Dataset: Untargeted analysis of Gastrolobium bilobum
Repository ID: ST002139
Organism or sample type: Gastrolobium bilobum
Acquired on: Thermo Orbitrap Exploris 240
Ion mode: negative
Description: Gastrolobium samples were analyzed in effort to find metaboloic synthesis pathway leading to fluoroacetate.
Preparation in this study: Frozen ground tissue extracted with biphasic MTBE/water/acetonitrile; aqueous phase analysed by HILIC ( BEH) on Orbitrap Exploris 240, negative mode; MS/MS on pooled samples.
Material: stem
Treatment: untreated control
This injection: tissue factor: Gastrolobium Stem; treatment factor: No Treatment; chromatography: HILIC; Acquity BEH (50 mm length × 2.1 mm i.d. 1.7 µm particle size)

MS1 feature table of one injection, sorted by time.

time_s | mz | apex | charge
10 | 135.012 | 5.4e4 | -
10 | 311.169 | 5.1e5 | 1
10 | 325.184 | 4.0e5 | 1
10 | 80.975 | 3.7e5 | -
10 | 297.153 | 3.0e5 | 1
10 | 530.085 | 2.1e5 | -
10 | 580.339 | 2.1e5 | 1
10 | 189.932 | 1.9e5 | -
10 | 528.088 | 1.9e5 | 1
10 | 395.244 | 1.7e5 | -
10 | 277.184 | 1.7e5 | -
10 | 379.195 | 1.6e5 | 1
10 | 283.264 | 1.5e5 | -
10 | 372.304 | 1.5e5 | -
10 | 216.088 | 1.4e5 | -
10 | 82.972 | 1.4e5 | -
10 | 596.334 | 1.4e5 | -
10 | 393.196 | 1.2e5 | -
10 | 384.164 | 1.2e5 | -
10 | 317.139 | 1.2e5 | -
10 | 78.919 | 1.2e5 | -
10 | 265.148 | 1.2e5 | -
10 | 330.171 | 9.7e4 | -
10 | 339.200 | 9.6e4 | -
10 | 477.254 | 9.6e4 | -
10 | 80.917 | 9.5e4 | -
10 | 289.181 | 9.0e4 | -
10 | 291.927 | 8.1e4 | -
10 | 437.256 | 7.9e4 | -
10 | 146.923 | 7.8e4 | -
10 | 227.058 | 7.2e4 | -
10 | 173.046 | 6.8e4 | -
10 | 199.007 | 5.6e4 | -
10 | 334.008 | 5.2e4 | -
10 | 145.931 | 5.2e4 | -
10 | 534.989 | 3.2e5 | -
10 | 403.307 | 2.1e5 | 1
10 | 383.191 | 1.8e5 | 1
10 | 440.223 | 1.8e5 | -
10 | 194.976 | 1.7e5 | -
